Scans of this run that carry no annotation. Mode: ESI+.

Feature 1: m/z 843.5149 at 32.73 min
m/z;intensidade
311.224;7
359.268;7
361.295;23
385.335;33
408.392;6
457.246;10
458.264;28
459.335;12
482.315;26
483.267;22
505.268;42
506.288;87
507.238;63
658.738;47
671.535;28
689.699;9
702.705;7
745.660;7
751.611;7
807.498;7
825.612;100
826.626;7

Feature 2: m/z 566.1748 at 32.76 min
m/z;intensidade
223.222;12
280.975;5
297.201;9
298.918;21
371.118;16
372.060;28
449.523;6
461.305;5
463.350;7
478.327;7
479.141;6
503.203;14
505.480;7
506.482;5
507.477;9
508.362;7
520.603;23
521.294;100
531.536;6
547.570;14
548.433;56
549.372;5

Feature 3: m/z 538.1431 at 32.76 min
m/z;intensidade
104.107;100
124.999;3
143.972;2
149.045;12
151.041;4
167.055;2
184.073;15
223.063;15
225.042;3
281.051;18
282.052;5
283.049;14
299.061;19
300.060;5
301.058;18
343.015;2
344.975;3
346.973;7
361.028;2
362.849;2
417.034;14
419.845;2

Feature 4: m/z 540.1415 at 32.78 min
m/z;intensidade
281.105;4
282.043;2
283.080;5
284.035;3
297.222;3
298.319;3
299.023;3
301.065;4
393.389;2
435.269;2
459.445;3
476.855;2
479.416;2
482.246;3
494.428;2
495.507;8
504.551;2
505.331;2
507.161;10
521.469;6
522.484;22
523.180;100

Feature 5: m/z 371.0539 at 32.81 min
m/z;intensidade
129.007;6
147.086;6
194.995;9
203.089;1
241.100;6
259.139;20
259.781;1
268.888;2
286.868;1
295.006;6
311.143;4
313.017;2
325.245;1
326.262;2
328.996;45
330.006;2
352.243;2
353.100;11
355.098;100
355.961;3

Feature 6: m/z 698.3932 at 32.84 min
m/z;intensidade
221.081;17
356.196;9
371.338;10
466.172;13
494.358;9
513.429;22
575.456;10
578.643;9
589.597;13
600.589;65
610.318;11
617.596;35
624.557;21
635.625;51
638.479;12
640.575;24
642.213;10
653.447;58
654.592;15
664.510;12
680.479;100
681.662;33

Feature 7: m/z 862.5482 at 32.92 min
m/z;intensidade
207.905;7
461.196;26
461.979;2
485.284;31
503.309;3
509.204;100
509.814;3
526.349;2
527.316;3
645.568;3
655.540;8
677.604;32
741.561;2
771.632;8
775.626;18
799.358;3
803.381;7
804.508;4
817.655;3
826.748;3
844.445;13
845.458;9

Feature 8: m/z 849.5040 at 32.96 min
m/z;intensidade
267.207;6
291.236;6
293.208;17
295.235;6
311.193;17
385.270;76
387.327;10
465.355;16
521.366;9
585.417;6
621.503;14
664.540;7
695.736;12
757.603;10
762.674;7
775.638;19
789.577;9
790.668;11
791.575;7
813.777;6
831.593;100
832.822;16

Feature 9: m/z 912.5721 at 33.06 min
m/z;intensidade
91.054;3
95.085;3
105.070;4
107.086;2
117.069;3
119.085;2
147.117;3
184.074;3
263.311;2
302.249;2
385.272;24
454.540;2
468.779;2
509.203;100
510.206;100
525.208;2
527.212;3
566.574;2
680.258;2
825.547;3
847.702;2
876.004;2

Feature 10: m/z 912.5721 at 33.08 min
m/z;intensidade
269.184;2
293.212;9
311.251;7
367.313;3
383.190;2
385.242;93
509.188;74
510.176;59
511.234;16
521.277;7
695.543;6
727.561;3
825.689;5
831.550;100
832.533;3
838.624;2
848.711;7
849.537;62
853.632;3
867.567;21
894.639;14
895.541;6

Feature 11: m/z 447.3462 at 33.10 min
m/z;intensidade
85.116;19
141.028;69
149.037;4
253.160;3
289.090;100
290.072;2
307.220;27
343.127;6
349.142;3
359.374;2
366.258;2
383.653;3
385.455;3
387.418;4
389.308;4
391.155;7
401.387;2
402.222;6
428.762;3
429.406;20
430.243;3
431.100;78

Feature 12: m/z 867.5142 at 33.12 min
m/z;intensidade
338.301;19
339.323;13
385.283;23
386.316;14
387.344;12
388.437;6
465.390;10
481.336;31
482.296;51
483.362;23
489.304;7
505.407;33
506.285;47
507.280;62
594.629;9
682.750;41
695.613;13
737.508;9
775.664;7
804.618;10
831.600;9
849.589;100

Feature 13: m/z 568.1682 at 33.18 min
m/z;intensidade
184.011;8
282.128;7
301.069;7
341.301;8
371.146;11
422.268;6
425.305;6
427.240;7
463.299;11
477.417;16
481.392;8
487.451;18
505.444;56
510.360;8
519.186;40
522.641;14
523.431;100
525.383;10
549.726;24
550.522;44
551.334;16
559.250;14

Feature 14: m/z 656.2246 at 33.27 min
m/z;intensidade
207.011;7
223.055;25
297.165;6
355.079;41
371.149;100
389.219;5
429.078;3
431.190;4
445.225;31
467.513;4
468.340;3
491.183;4
518.750;4
576.937;4
577.610;3
592.282;3
593.232;35
610.638;3
611.614;6
637.808;6
638.569;12
639.537;10

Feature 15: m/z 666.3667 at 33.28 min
m/z;intensidade
213.164;1
215.143;3
223.052;4
241.195;1
243.174;1
271.206;7
279.114;9
335.177;9
433.153;6
453.122;8
509.184;40
565.247;13
621.309;100

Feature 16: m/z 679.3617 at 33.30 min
m/z;intensidade
184.128;9
367.254;10
390.261;9
432.278;11
439.339;9
461.428;10
494.461;17
497.258;7
522.444;8
541.394;8
564.408;11
605.405;26
606.432;69
607.406;10
616.659;16
619.530;16
621.414;33
634.588;14
635.505;8
660.673;28
661.582;100
662.588;29

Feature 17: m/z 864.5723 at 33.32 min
m/z;intensidade
293.249;2
311.286;1
337.264;100
361.314;3
385.256;98
386.105;3
461.199;9
462.174;7
480.360;2
509.220;12
510.213;9
511.342;1
528.351;4
647.539;4
679.593;2
783.586;5
801.492;11
819.516;14
846.611;4

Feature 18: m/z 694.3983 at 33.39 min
m/z;intensidade
184.088;18
309.172;13
326.888;11
445.148;15
479.950;17
509.567;19
529.201;14
531.519;28
551.647;52
561.304;14
613.691;14
619.387;19
620.724;18
621.491;100
630.997;20
631.606;28
634.262;12
636.669;13
649.456;35
675.687;40
676.617;41
677.581;12

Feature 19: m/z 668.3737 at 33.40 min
m/z;intensidade
223.052;4
224.056;3
271.205;3
272.209;4
279.115;4
280.116;5
281.121;3
335.178;2
336.180;6
337.182;3
433.158;3
434.157;4
435.160;4
454.123;6
455.128;5
509.180;5
510.187;20
511.190;25
566.246;3
567.252;8
622.311;12
623.316;100

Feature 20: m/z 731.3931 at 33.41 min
m/z;intensidade
184.047;58
371.119;11
431.293;9
499.407;10
503.438;11
527.384;11
542.377;12
546.577;28
548.975;12
587.739;16
590.468;20
614.767;10
643.607;13
667.501;10
668.351;26
671.400;41
672.586;12
673.395;15
686.349;40
695.674;12
696.500;19
713.583;100

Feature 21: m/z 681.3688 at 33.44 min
m/z;intensidade
325.308;5
352.411;4
449.306;5
493.214;9
496.151;5
526.671;4
553.417;5
565.576;6
599.635;11
600.586;5
616.617;9
617.458;8
618.627;14
621.333;42
622.528;100
623.531;5
635.668;26
636.634;7
639.342;5
646.187;4
662.686;13
663.713;39

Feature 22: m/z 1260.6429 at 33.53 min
m/z;intensidade
572.004;4
681.214;7
950.829;100
1055.793;16
1243.235;6

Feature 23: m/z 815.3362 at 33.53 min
m/z;intensidade
116.968;39
134.978;1
184.073;31
185.077;1
195.036;100
479.220;1
630.552;3

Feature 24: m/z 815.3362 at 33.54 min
m/z;intensidade
183.990;8
194.957;100
208.052;1
461.263;2
598.640;2
628.594;2
629.555;24
630.660;39
643.406;1
673.626;2
674.622;2
770.559;1
796.638;4
797.592;5

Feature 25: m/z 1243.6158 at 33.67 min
m/z;intensidade
561.361;4
620.348;1
621.394;31
622.390;100
623.403;36
777.603;2
795.381;5
815.609;7
855.891;5
863.779;2
882.665;6
891.717;7
913.477;5
919.539;8
957.304;3
959.551;3
1001.354;3
1036.482;2
1154.827;9
1169.576;12
1205.655;6
1226.174;5

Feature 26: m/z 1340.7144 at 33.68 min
m/z;intensidade
325.020;7
567.451;4
654.625;6
678.387;14
719.397;100
720.294;99
721.147;12
734.631;8
737.510;7
756.482;16
828.464;4
839.838;11
851.469;6
863.485;8
887.657;9
960.062;14
982.813;7
1001.652;4
1053.007;4
1248.781;6
1283.558;3
1322.541;12

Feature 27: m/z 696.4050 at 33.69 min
m/z;intensidade
185.085;3
411.233;2
495.474;2
511.360;17
553.529;4
555.590;3
564.840;2
580.662;3
588.250;2
598.700;4
609.412;3
621.358;100
622.275;9
623.479;4
632.954;2
633.588;9
634.600;2
636.461;6
650.918;3
651.550;14
678.322;15
679.401;11

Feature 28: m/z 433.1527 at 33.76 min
m/z;intensidade
147.142;1
159.113;2
187.064;2
215.152;8
221.050;1
223.032;8
244.990;12
271.256;1
279.099;22
321.017;28
322.918;3
335.237;3
377.119;100
377.894;2
415.363;2

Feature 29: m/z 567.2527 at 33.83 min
m/z;intensidade
159.080;9
160.083;6
215.143;16
216.146;15
217.149;9
223.051;21
224.054;18
225.056;9
271.205;16
272.209;21
273.212;19
279.114;15
280.117;20
281.120;14
337.182;9
378.094;11
379.095;11
454.125;14
455.127;28
510.185;13
511.189;53
567.252;100

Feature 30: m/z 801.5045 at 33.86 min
m/z;intensidade
183.980;5
293.180;7
311.270;6
337.206;81
339.305;3
361.248;6
385.270;24
465.314;15
473.379;5
555.468;4
573.545;12
616.528;3
629.487;4
643.297;11
647.555;14
709.505;11
727.548;28
741.192;3
745.431;10
765.631;3
783.541;100
784.589;3

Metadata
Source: Mus musculus
MS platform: LTQ Orbitrap Velos Pro
Time: 7 days
Method: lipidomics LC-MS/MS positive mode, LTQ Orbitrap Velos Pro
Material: lung
Title: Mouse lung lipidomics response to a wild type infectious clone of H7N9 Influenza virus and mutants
